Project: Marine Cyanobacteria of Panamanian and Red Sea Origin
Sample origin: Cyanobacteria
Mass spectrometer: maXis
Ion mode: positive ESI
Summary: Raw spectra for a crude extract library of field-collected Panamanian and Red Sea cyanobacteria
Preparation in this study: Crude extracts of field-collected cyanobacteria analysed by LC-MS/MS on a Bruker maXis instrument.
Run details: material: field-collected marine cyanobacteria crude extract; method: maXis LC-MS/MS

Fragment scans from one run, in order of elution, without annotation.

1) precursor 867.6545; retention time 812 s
over 25% | 214.154,259.096,305.091,314.148,316.155,323.113,344.181,360.143,362.158,363.163,379.172,380.172,486.351,487.361,509.307,621.429,678.482,681.452,698.465,760.499,793.592,810.587,811.597,812.600,813.606,864.603,865.644,867.657

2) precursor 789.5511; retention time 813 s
over 25% | 789.549
5 to 25% | 235.097,279.087,348.181,547.287,548.397,677.426,678.451,679.450,731.532,785.565,786.583,787.588
up to 5% | 306.219,453.172,461.283,465.246,505.281,507.327,565.289,566.309,567.313,577.389,617.402,680.438,710.365,729.526,786.493

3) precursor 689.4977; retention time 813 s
over 25% | 689.497
5 to 25% | 465.248,466.249,577.370,578.372,685.547,686.485,686.539,687.519
up to 5% | 235.096,254.067,390.239,432.012,467.258,487.317,517.341,521.304,579.373,629.472,685.987,686.443,687.013,687.443,687.643

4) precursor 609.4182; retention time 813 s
over 25% | 609.415
5 to 25% | 261.121,331.188,358.212,427.309,441.233,518.363,606.427,607.283,607.439,607.536

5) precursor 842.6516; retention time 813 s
over 25% | 566.289,567.297,568.301,842.645
5 to 25% | 205.085,207.103,217.090,233.082,235.098,251.094,261.076,262.074,279.087,280.088,297.098,449.276,600.393,651.480,673.464,674.464,733.483,734.499,763.615,785.585,786.591,787.598,839.585,840.630

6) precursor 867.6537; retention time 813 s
over 25% | 316.162,317.165,332.147,334.159,360.144,362.157,391.267,436.239,519.361,698.464,699.451,700.476,758.482,760.506,810.584,811.587,812.597,813.605,864.685,865.622,867.646
5 to 25% | 305.104,323.111,378.148,397.178,486.355,487.354,794.583

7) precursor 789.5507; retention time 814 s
over 25% | 789.550
5 to 25% | 235.096,279.087,677.420,678.431,786.583,787.589
up to 5% | 122.094,207.102,251.090,280.092,348.181,393.150,505.278,506.281,544.325,548.389,561.341,562.339,565.296,566.306,603.342,617.403,674.461,675.465,679.458,729.527,730.522

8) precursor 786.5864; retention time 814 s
over 25% | 279.086,674.468,677.422,786.584
5 to 25% | 207.102,235.098,251.092,280.092,297.101,409.227,505.279,548.401,562.339,565.290,566.322,567.322,617.400,618.406,672.443,673.448,675.465,678.430,729.528,730.524,733.487,783.507,784.566
up to 5% | 595.418

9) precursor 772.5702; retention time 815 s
over 25% | 391.283,772.569
5 to 25% | 103.128,138.065,165.104,166.097,179.105,194.124,222.166,266.141,279.159,335.218,336.220,353.172,392.284,511.269,519.362,554.411,588.386,665.424,715.527,717.529,768.583,769.643,770.555,770.622
up to 5% | 420.185,666.581

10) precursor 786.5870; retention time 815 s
over 25% | 207.101,235.096,279.087,297.096,617.402,674.461,677.425,729.527,786.586
5 to 25% | 189.090,217.085,233.079,251.092,261.076,280.092,353.161,505.280,561.343,562.329,565.299,566.303,596.425,618.409,673.464,675.463,678.433,730.532,784.570

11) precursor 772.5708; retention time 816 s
over 25% | 391.281,772.570
5 to 25% | 135.885,166.095,194.133,207.136,208.140,280.091,283.172,293.169,335.220,335.272,336.218,392.285,393.281,511.268,512.280,519.363,575.421,653.253,660.455,666.576,768.619,769.740,770.448,770.545,770.593,770.697

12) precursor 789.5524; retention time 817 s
over 25% | 789.552
5 to 25% | 279.087,297.099,617.404,677.423,729.529,730.534,786.585,787.591
up to 5% | 161.095,189.089,207.101,217.087,233.082,235.098,251.092,261.075,280.092,317.172,353.158,505.278,565.299,618.409,673.464,674.464,678.425,679.429,731.532

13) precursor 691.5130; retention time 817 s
over 25% | 689.496,691.512
5 to 25% | 465.247,466.247,467.262,577.373,579.385,580.388
up to 5% | 201.814,337.204,353.120,390.243,421.261,447.248,449.247,460.326,468.262,485.336,533.375,578.370,581.385,655.308,681.719,688.474,688.525,689.002,689.405,689.676

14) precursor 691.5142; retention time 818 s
over 25% | 691.512
5 to 25% | 467.261,577.369,579.385,580.390,689.496
up to 5% | 355.138,421.261,449.240,465.245,466.272,468.264,487.302,488.299,489.296,505.310,523.319,578.097,578.372,579.109,580.012,581.395,687.525,688.501,689.002,689.772

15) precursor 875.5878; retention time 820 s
over 25% | 305.102,323.111,875.583
5 to 25% | 209.080,221.081,231.098,243.101,245.079,259.097,269.082,277.104,283.265,287.092,288.093,306.104,324.114,374.159,379.174,595.335,704.431,815.559,816.566,872.625,873.630
up to 5% | 241.082,278.108,553.280,703.435

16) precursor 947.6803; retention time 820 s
over 25% | 947.673
5 to 25% | 50.976,283.267,309.277,443.233,537.296,583.247,593.204,671.287,943.713,943.813,944.590,944.712,945.611,945.653,945.713
up to 5% | 390.249,689.417

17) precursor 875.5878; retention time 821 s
over 25% | 305.103,323.113,875.585
5 to 25% | 108.079,146.117,209.079,221.081,222.082,231.101,241.088,243.101,245.081,259.096,277.105,287.095,288.095,306.107,324.116,374.159,379.173,593.281,594.281,703.441,815.570,816.571,871.572,872.620,873.622

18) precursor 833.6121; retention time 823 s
over 25% | 833.612
5 to 25% | 160.813,187.175,256.077,280.203,557.246,558.250,666.604,830.607,831.574,831.700
up to 5% | 553.278,829.507,831.430

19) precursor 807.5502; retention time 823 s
over 25% | 534.262,535.270,771.573,772.582,805.525,807.547
5 to 25% | 179.119,214.157,279.087,294.210,309.274,401.273,445.211,507.280,637.328,657.478,693.452,769.588,803.419,803.558,803.615,804.519,804.569,804.611,804.693

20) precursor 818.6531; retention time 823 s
over 25% | 534.261,535.266,536.272,537.276,814.570,815.070,815.572,816.586
5 to 25% | 146.115,159.115,173.066,280.151,326.174,391.288,392.285,462.239,482.266,508.277,539.303,550.406,561.284,594.390,660.532,662.533,705.458,707.467,816.064

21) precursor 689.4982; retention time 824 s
over 25% | 577.371,689.496
5 to 25% | 353.120,465.242,578.378,579.385,580.392
up to 5% | 117.074,169.050,190.092,239.057,253.114,301.203,409.183,421.255,447.233,459.306,466.253,467.259,487.301,579.450,621.479,685.542,686.504,686.546,686.581,686.749,687.501

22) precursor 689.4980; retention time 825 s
over 25% | 577.373,689.496
5 to 25% | 447.235,465.249,578.374,579.387
up to 5% | 129.098,182.118,209.077,353.129,390.243,391.168,466.246,467.270,503.291,504.306,521.300,533.373,578.461,580.385,605.420,633.440,634.433,685.990,686.511,686.571,687.532,687.746

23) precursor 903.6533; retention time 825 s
over 25% | 901.586,903.655
5 to 25% | 283.167,310.281,527.296,550.240,605.277,606.300,623.287,900.591
up to 5% | 122.094,136.112,309.282,339.229,486.200,532.236,548.237,551.285,591.252,622.282,624.282,625.296,732.491,845.607,899.535

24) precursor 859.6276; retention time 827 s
over 25% | 859.622
5 to 25% | 580.302,581.307,857.641
up to 5% | 279.086,297.096,309.285,417.284,435.196,495.272,519.339,580.763,582.312,583.291,789.543,791.554,855.674,856.649

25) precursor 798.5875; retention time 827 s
over 25% | 798.581
5 to 25% | 249.076,258.195,325.217,384.217,500.264,574.319,662.414,686.457,687.464,795.593
up to 5% | 191.107,277.178,317.208,417.237,462.214,545.348,575.345,653.782,686.547,688.448,794.541,796.544,796.603,796.682

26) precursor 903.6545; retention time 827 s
over 25% | 623.286,901.584,903.650
5 to 25% | 149.131,283.169,309.268,476.332,531.241,537.774,549.250,550.245,591.251,605.271,606.278,622.277,624.282,845.590,900.637
up to 5% | 339.233,340.238,392.197,459.215,470.246,561.240,593.250,689.491,798.590,900.686

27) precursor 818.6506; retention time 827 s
over 25% | 535.267,536.273,537.276,814.570,815.072,815.593,816.596,818.644
5 to 25% | 179.093,390.263,392.276,393.285,412.100,421.242,438.279,504.416,507.271,534.265,538.296,539.301,550.409,662.537,706.509,706.550,707.544,803.616,816.074,816.504

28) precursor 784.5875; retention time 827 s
over 25% | 279.086,297.096
5 to 25% | 205.086,207.105,233.081,235.094,251.090,261.074,280.094,283.264,289.138,298.100,353.155,361.230,417.293,505.274,595.415,617.407,677.423,678.438,707.544,729.530
up to 5% | 215.069,234.081,307.160,391.285,674.455,781.528

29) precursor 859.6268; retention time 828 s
over 25% | 859.626
5 to 25% | 176.108,580.300,581.304,605.273,789.540
up to 5% | 309.274,374.248,375.255,582.271,606.289,625.268,773.508,790.547,790.602,856.608,857.591,857.648

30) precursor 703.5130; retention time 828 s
over 25% | 703.510
5 to 25% | 479.260,591.390,592.392,701.494
up to 5% | 217.104,251.086,261.192,279.087,279.198,367.137,461.261,480.265,519.362,533.387,593.380,595.408,636.508,700.543,700.600,701.066,701.360,702.000
